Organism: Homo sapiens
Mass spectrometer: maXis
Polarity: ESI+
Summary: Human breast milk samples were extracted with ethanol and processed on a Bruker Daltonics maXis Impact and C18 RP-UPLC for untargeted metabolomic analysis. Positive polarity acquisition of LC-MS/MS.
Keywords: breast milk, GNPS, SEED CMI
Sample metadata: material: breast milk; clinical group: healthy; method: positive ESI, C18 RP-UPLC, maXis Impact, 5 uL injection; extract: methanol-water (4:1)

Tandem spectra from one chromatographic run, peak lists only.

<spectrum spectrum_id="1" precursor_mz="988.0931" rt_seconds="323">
<mz>101.069 183.148 211.142 217.134 226.117 323.171 327.163 339.201 436.252 453.252 470.263 604.335 624.372 640.365</mz>
<intensity>180 456 278 307 999 252 252 240 240 219 174 205 294 175</intensity>
</spectrum>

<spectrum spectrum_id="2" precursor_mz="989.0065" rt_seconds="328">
<mz>115.088 211.146 217.134 226.118 280.165 323.167 339.202 354.175 391.232 453.243 511.289 624.370 640.384 697.366</mz>
<intensity>177 462 189 999 147 213 140 252 132 145 139 215 158 166</intensity>
</spectrum>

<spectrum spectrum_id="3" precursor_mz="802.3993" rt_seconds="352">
<mz>110.073 135.115 211.146 220.034 268.058 337.274 338.273 433.874 504.847 556.303 557.314 590.320 662.533 784.381</mz>
<intensity>91 96 94 187 125 999 249 92 96 90 82 100 92 84</intensity>
</spectrum>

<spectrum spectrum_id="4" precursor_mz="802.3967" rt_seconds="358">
<mz>122.060 140.069 152.072 188.088 220.037 294.076 337.272 338.279 350.141 538.299 556.302 557.303 586.310 766.374</mz>
<intensity>95 113 167 104 177 78 900 292 87 243 999 248 126 89</intensity>
</spectrum>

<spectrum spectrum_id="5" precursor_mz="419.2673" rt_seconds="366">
<mz>211.100 229.109 230.113 247.122 248.125 249.127 265.132 266.135 267.138 283.143 284.144 288.149 401.262 419.270</mz>
<intensity>108 155 16 563 57 11 999 89 13 119 12 18 24 34</intensity>
</spectrum>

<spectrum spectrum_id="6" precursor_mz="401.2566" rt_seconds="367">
<mz>211.101 229.111 230.113 247.085 247.121 249.117 249.154 265.132 266.135 267.127 283.142 284.142 287.046 401.255</mz>
<intensity>108 137 28 17 505 20 67 999 122 14 138 15 14 15</intensity>
</spectrum>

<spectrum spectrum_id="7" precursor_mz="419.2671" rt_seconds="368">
<mz>211.101 229.111 230.110 247.122 248.127 265.094 265.132 266.135 267.133 283.144 284.144 285.148 401.255 419.267</mz>
<intensity>92 162 24 491 65 16 999 89 20 123 37 18 14 35</intensity>
</spectrum>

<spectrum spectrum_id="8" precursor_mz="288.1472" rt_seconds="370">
<mz>134.884 211.102 229.107 230.126 247.088 247.121 248.130 249.051 263.090 265.131 266.135 267.139 279.089 283.144</mz>
<intensity>28 88 181 28 28 479 69 36 36 999 79 27 31 161</intensity>
</spectrum>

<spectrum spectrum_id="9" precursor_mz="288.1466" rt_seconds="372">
<mz>107.087 136.930 180.986 184.111 211.098 229.111 233.109 247.122 248.115 254.314 256.005 265.133 266.137 283.140</mz>
<intensity>57 53 55 56 122 179 57 581 95 64 76 999 79 175</intensity>
</spectrum>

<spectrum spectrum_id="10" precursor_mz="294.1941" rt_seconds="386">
<mz>95.084 100.994 112.028 131.002 149.011 167.021 223.047 239.129 257.143 257.200 258.139 258.221 275.151 276.161</mz>
<intensity>72 44 54 288 271 525 252 233 240 41 72 69 999 96</intensity>
</spectrum>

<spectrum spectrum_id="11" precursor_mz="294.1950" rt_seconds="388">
<mz>81.072 95.087 109.100 112.991 131.003 149.012 167.022 223.048 239.135 240.134 257.142 258.145 275.153 276.157</mz>
<intensity>46 77 83 59 142 430 450 210 186 59 233 40 999 68</intensity>
</spectrum>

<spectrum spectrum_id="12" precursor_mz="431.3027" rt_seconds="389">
<mz>131.001 149.010 167.024 203.112 223.049 239.134 257.143 275.152 276.155 293.164 294.702 313.165 331.179 349.188</mz>
<intensity>430 194 497 323 714 314 272 999 136 498 114 135 573 769</intensity>
</spectrum>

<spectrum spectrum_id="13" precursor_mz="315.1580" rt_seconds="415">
<mz>144.959 149.059 239.133 247.181 257.143 269.086 271.093 275.153 276.154 291.125 293.163 294.164 309.142 311.174</mz>
<intensity>42 142 292 45 425 43 49 999 203 106 634 76 51 91</intensity>
</spectrum>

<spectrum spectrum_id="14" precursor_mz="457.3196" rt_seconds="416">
<mz>239.132 240.135 257.142 258.145 275.153 276.155 277.156 277.184 293.163 294.166 295.168 311.174</mz>
<intensity>145 14 263 22 999 124 16 47 484 65 10 61</intensity>
</spectrum>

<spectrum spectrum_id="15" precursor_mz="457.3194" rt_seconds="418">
<mz>223.153 239.133 240.134 257.142 258.145 275.152 276.157 277.185 278.185 293.164 294.166 311.174 353.199</mz>
<intensity>11 150 15 244 29 999 139 49 14 446 58 45 11</intensity>
</spectrum>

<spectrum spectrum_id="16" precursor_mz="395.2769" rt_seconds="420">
<mz>135.118 136.934 229.072 270.143 276.165 293.151 328.312 335.188 337.205 353.196 353.349 354.203 377.069 395.276</mz>
<intensity>63 69 61 61 74 109 61 66 93 125 63 95 74 999</intensity>
</spectrum>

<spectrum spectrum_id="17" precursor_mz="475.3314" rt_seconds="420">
<mz>239.130 240.134 257.142 258.144 259.141 275.152 275.217 276.159 277.157 293.163 294.170 311.175 439.305 457.324</mz>
<intensity>108 21 199 32 17 999 16 104 26 371 61 70 18 55</intensity>
</spectrum>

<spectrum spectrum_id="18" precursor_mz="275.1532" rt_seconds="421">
<mz>99.986 110.974 129.004 159.029 166.019 175.071 205.070 223.155 239.135 240.135 257.141 258.147 259.154 275.152</mz>
<intensity>15 19 13 16 19 14 17 16 154 80 339 23 13 999</intensity>
</spectrum>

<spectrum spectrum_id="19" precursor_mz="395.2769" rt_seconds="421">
<mz>116.965 151.009 174.994 184.921 187.017 253.115 257.095 258.145 275.145 335.187 353.201 371.049 379.313 395.274</mz>
<intensity>70 61 74 79 85 64 77 75 79 63 561 64 106 999</intensity>
</spectrum>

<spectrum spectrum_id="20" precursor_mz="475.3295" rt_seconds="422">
<mz>191.017 239.133 240.134 257.142 258.146 275.152 276.156 278.157 293.163 294.167 296.183 298.163 311.175 457.318</mz>
<intensity>20 148 45 227 36 999 145 31 534 53 20 23 44 33</intensity>
</spectrum>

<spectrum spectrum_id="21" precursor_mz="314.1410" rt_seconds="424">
<mz>105.035 140.982 149.062 151.021 155.039 235.069 239.128 257.141 271.100 275.154 276.158 293.163 294.166 311.178</mz>
<intensity>169 52 171 51 65 62 163 196 52 999 94 509 73 73</intensity>
</spectrum>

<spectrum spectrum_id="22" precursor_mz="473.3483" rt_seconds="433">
<mz>112.029 131.000 149.012 167.022 217.127 223.050 267.164 285.171 303.184 304.187 321.194 322.227 359.211 377.220</mz>
<intensity>239 176 204 626 645 911 344 439 999 187 319 433 752 600</intensity>
</spectrum>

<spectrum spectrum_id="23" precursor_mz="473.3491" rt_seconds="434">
<mz>112.028 149.012 167.022 217.127 223.048 267.165 285.174 286.174 303.184 304.186 322.226 359.209 377.221 473.349</mz>
<intensity>147 231 299 294 767 157 343 141 999 166 506 561 499 126</intensity>
</spectrum>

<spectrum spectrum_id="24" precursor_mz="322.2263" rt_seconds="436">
<mz>81.067 95.082 131.000 149.010 167.022 168.031 223.049 259.034 267.163 285.170 286.249 301.165 303.184 304.185</mz>
<intensity>45 49 162 233 312 52 101 53 165 300 55 74 999 191</intensity>
</spectrum>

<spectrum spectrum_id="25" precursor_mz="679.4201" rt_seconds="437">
<mz>267.165 285.170 303.184 304.190 321.198 341.203 359.212 365.131 375.246 377.179 377.220 569.406 570.410 587.420</mz>
<intensity>105 209 999 79 169 177 468 68 220 66 214 226 94 88</intensity>
</spectrum>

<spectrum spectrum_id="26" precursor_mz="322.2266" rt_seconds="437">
<mz>95.084 119.011 131.001 149.010 167.029 223.051 223.108 260.114 265.155 267.161 283.157 285.174 285.236 303.185</mz>
<intensity>103 64 231 127 266 96 79 58 75 336 179 208 115 999</intensity>
</spectrum>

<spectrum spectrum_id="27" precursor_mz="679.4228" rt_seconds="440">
<mz>267.162 285.172 303.183 304.189 315.164 321.192 341.201 359.212 360.213 375.248 377.223 551.397 569.411 570.412</mz>
<intensity>153 357 999 93 348 228 100 395 153 141 113 101 170 98</intensity>
</spectrum>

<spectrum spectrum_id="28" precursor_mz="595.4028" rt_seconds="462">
<mz>301.201 302.201 313.274 317.179 317.330 318.182 319.180 319.211 335.190 336.192 337.190 339.288 353.202 358.199</mz>
<intensity>31 13 14 647 14 147 32 18 999 208 20 15 23 14</intensity>
</spectrum>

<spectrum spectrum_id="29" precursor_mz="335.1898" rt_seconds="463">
<mz>130.998 140.982 142.980 149.057 165.005 169.014 170.992 174.993 185.012 191.001 205.056 317.180 318.182 335.189</mz>
<intensity>110 190 91 84 89 157 120 127 89 129 81 614 170 999</intensity>
</spectrum>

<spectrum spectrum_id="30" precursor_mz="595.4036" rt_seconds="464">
<mz>135.114 187.084 265.249 301.196 313.277 317.179 318.182 319.197 335.188 336.194 337.192 339.291 353.209 354.197</mz>
<intensity>16 12 24 27 24 681 95 36 999 261 39 29 46 12</intensity>
</spectrum>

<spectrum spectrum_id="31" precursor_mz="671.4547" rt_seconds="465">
<mz>317.178 318.180 319.194 335.191 336.193 337.206 338.202 353.199 355.211 356.227 358.208 393.227 669.338 671.449</mz>
<intensity>544 45 174 999 162 623 71 72 130 57 77 83 51 54</intensity>
</spectrum>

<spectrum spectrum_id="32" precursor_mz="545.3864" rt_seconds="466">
<mz>182.033 197.098 233.075 301.197 317.177 318.185 335.190 336.191 337.105 337.205 420.312 441.166 465.155 545.386</mz>
<intensity>39 40 29 34 712 188 999 191 49 46 28 32 29 54</intensity>
</spectrum>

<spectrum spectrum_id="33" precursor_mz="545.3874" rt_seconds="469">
<mz>163.148 191.039 220.078 223.969 317.179 318.186 335.191 336.192 336.275 337.196 338.145 341.308 440.244 505.315</mz>
<intensity>37 37 43 37 538 111 999 234 42 42 40 38 37 39</intensity>
</spectrum>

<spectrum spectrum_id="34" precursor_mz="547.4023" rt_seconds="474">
<mz>216.959 290.112 291.162 293.179 294.181 311.189 311.278 312.191 313.220 318.902 327.183 329.199 330.202 331.233</mz>
<intensity>11 11 11 227 33 999 22 174 33 12 12 782 193 28</intensity>
</spectrum>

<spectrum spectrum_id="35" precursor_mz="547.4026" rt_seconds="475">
<mz>97.072 203.021 232.945 264.274 293.176 294.181 311.189 311.354 312.197 313.201 313.265 329.199 330.203 411.818</mz>
<intensity>39 31 33 35 183 62 999 36 84 64 46 999 176 36</intensity>
</spectrum>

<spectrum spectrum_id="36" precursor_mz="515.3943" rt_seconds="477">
<mz>131.002 167.023 223.049 231.144 295.192 313.204 313.270 331.216 332.216 350.256 350.763 387.240 388.242 405.252</mz>
<intensity>245 268 669 455 207 311 144 999 191 570 165 308 141 293</intensity>
</spectrum>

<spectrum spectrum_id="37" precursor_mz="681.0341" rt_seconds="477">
<mz>223.047 231.143 240.148 331.217 350.257 350.759 351.260 353.266 354.269 359.264 387.240 405.251</mz>
<intensity>15 68 10 18 209 81 19 999 118 11 28 15</intensity>
</spectrum>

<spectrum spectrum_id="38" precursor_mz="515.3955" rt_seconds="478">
<mz>112.027 131.000 167.024 223.048 231.142 295.192 313.203 331.215 332.219 349.225 350.257 350.760 387.244 405.255</mz>
<intensity>170 161 230 463 313 129 373 999 159 174 554 134 334 264</intensity>
</spectrum>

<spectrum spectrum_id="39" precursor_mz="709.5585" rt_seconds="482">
<mz>184.072 343.200 344.193 353.267 354.269 355.269 363.263 363.768 376.276 378.344 379.281 379.343 380.284 381.286</mz>
<intensity>12 11 13 999 210 18 25 23 20 11 755 25 189 17</intensity>
</spectrum>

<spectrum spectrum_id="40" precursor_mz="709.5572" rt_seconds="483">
<mz>184.074 244.149 313.275 343.194 350.764 353.265 354.271 355.270 377.271 379.282 380.122 380.285 381.281 382.170</mz>
<intensity>32 28 15 15 20 999 286 27 15 947 15 193 48 18</intensity>
</spectrum>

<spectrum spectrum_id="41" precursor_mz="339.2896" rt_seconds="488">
<mz>128.985 131.001 132.992 143.001 151.004 153.992 170.995 174.988 176.984 185.011 187.003 189.008 319.194 337.206</mz>
<intensity>298 293 226 431 173 180 209 365 250 191 339 364 263 999</intensity>
</spectrum>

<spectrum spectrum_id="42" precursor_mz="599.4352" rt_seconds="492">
<mz>96.047 319.193 320.198 321.221 335.206 337.205 337.317 338.211 339.207 355.215 356.217 360.216 416.950 582.999</mz>
<intensity>15 296 55 44 15 999 16 182 37 254 32 16 14 14</intensity>
</spectrum>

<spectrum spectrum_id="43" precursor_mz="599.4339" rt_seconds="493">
<mz>184.072 233.078 241.162 282.986 319.196 320.193 321.224 337.206 338.206 339.213 340.194 355.213 356.219 498.276</mz>
<intensity>85 35 36 40 274 45 38 999 188 75 37 164 72 39</intensity>
</spectrum>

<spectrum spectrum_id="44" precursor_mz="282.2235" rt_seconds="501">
<mz>91.053 95.085 115.961 119.131 134.095 182.100 189.877 192.867 202.877 211.136 226.173 230.892 238.918 282.222</mz>
<intensity>46 63 49 84 773 64 47 48 60 175 53 49 67 999</intensity>
</spectrum>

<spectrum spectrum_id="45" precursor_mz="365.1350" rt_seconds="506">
<mz>108.963 122.973 156.983 165.080 167.007 169.020 174.989 183.968 187.043 189.001 237.108 251.049 345.212 363.221</mz>
<intensity>346 315 344 375 280 289 557 300 283 361 315 407 453 999</intensity>
</spectrum>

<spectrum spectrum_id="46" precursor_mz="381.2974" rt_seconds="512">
<mz>131.000 143.001 149.012 153.022 157.019 170.995 174.989 181.051 185.010 187.006 189.006 191.000 199.027 203.022</mz>
<intensity>258 215 187 280 250 612 727 252 720 312 999 360 206 421</intensity>
</spectrum>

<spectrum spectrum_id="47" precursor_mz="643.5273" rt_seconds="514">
<mz>171.016 184.074 339.217 339.288 340.294 341.295 348.781 361.276 390.288 391.315 641.397 641.432 641.928 643.527</mz>
<intensity>48 35 21 57 40 36 28 47 20 20 27 46 29 999</intensity>
</spectrum>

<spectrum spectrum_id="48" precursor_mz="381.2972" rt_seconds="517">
<mz>130.998 157.015 167.035 170.995 174.989 176.983 181.053 185.010 187.007 189.005 191.002 199.026 203.020 381.296</mz>
<intensity>313 261 289 548 574 323 300 684 293 999 267 383 553 685</intensity>
</spectrum>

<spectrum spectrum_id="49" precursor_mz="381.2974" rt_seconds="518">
<mz>131.000 140.988 149.010 167.037 169.017 174.990 181.048 185.009 187.005 189.005 191.001 199.025 203.022 381.296</mz>
<intensity>322 301 379 357 289 808 329 999 345 901 338 550 536 690</intensity>
</spectrum>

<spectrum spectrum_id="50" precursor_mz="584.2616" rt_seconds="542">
<mz>97.103 111.081 140.067 227.118 229.119 229.154 269.105 271.109 272.152 286.132 299.141 300.141 301.176 570.247</mz>
<intensity>34 33 27 36 28 35 44 78 27 288 999 221 29 29</intensity>
</spectrum>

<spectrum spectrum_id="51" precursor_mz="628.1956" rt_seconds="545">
<mz>223.064 225.042 281.048 285.009 297.081 299.063 355.068 356.066 357.072 359.026 371.102 373.094 429.091 431.089</mz>
<intensity>611 365 163 438 98 428 999 248 97 203 162 136 136 108</intensity>
</spectrum>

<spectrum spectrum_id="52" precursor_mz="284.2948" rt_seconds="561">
<mz>95.086 98.096 116.971 135.970 192.875 202.879 210.882 212.879 228.895 230.888 233.897 266.285 267.288 284.296</mz>
<intensity>45 106 44 46 63 45 60 62 58 52 71 225 91 999</intensity>
</spectrum>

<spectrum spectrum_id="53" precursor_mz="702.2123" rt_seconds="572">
<mz>167.054 184.073 223.063 225.043 285.010 299.062 341.018 355.070 356.069 357.067 359.029 371.099 373.081 429.088</mz>
<intensity>247 542 616 376 248 664 224 999 352 274 608 224 317 217</intensity>
</spectrum>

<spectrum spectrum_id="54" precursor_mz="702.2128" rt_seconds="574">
<mz>167.054 184.073 223.063 225.044 267.000 285.012 299.061 355.071 356.072 357.065 359.031 360.032 371.096 429.089</mz>
<intensity>142 255 445 251 137 295 523 999 204 182 307 173 184 141</intensity>
</spectrum>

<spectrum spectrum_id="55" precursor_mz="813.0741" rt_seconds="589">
<mz>115.077 117.093 175.133 184.075 313.204 331.217 389.256 447.296 505.336 506.337 563.369 621.423 737.493 795.555</mz>
<intensity>334 166 171 999 170 122 249 295 259 125 298 141 115 113</intensity>
</spectrum>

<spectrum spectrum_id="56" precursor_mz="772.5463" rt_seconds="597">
<mz>223.064 267.000 281.049 285.008 299.064 303.019 355.070 356.075 359.031 371.094 373.077 429.090 445.110 629.547</mz>
<intensity>254 117 207 174 412 108 999 103 357 173 98 206 150 148</intensity>
</spectrum>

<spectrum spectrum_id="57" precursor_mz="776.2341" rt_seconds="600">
<mz>167.054 223.064 225.044 285.006 299.064 300.063 355.069 356.070 357.065 359.030 360.030 371.102 373.090 429.087</mz>
<intensity>168 391 238 281 538 163 999 345 199 441 138 314 140 169</intensity>
</spectrum>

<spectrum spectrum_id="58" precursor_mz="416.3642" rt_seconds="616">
<mz>122.072 123.080 150.067 151.075 152.080 162.065 163.077 164.083 165.090 177.091 191.107 192.109 205.122 416.366</mz>
<intensity>55 41 229 999 95 21 22 20 38 98 190 21 49 152</intensity>
</spectrum>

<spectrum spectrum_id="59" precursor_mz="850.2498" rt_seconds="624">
<mz>167.058 223.064 225.040 281.054 285.011 299.063 355.070 356.069 357.064 359.029 360.030 371.102 373.086 429.089</mz>
<intensity>108 163 136 107 161 381 999 202 174 428 122 241 151 191</intensity>
</spectrum>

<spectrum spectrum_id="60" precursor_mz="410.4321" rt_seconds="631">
<mz>158.153 177.091 186.178 186.226 190.974 210.091 237.996 242.249 260.961 276.789 284.291 310.796 408.419 410.437</mz>
<intensity>66 61 106 70 79 60 65 72 54 56 101 61 70 999</intensity>
</spectrum>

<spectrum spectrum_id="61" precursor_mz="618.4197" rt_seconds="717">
<mz>124.084 287.944 290.983 313.941 330.948 352.015 413.984 475.989 477.983 534.107 539.998 574.408</mz>
<intensity>380 302 384 384 345 360 462 999 681 443 623 337</intensity>
</spectrum>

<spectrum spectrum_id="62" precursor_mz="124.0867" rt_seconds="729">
<mz>81.068 81.091 83.061 84.055 96.066 106.066 106.903 107.066 110.087 116.954 122.100 124.085</mz>
<intensity>59 39 92 63 60 147 77 161 42 61 54 999</intensity>
</spectrum>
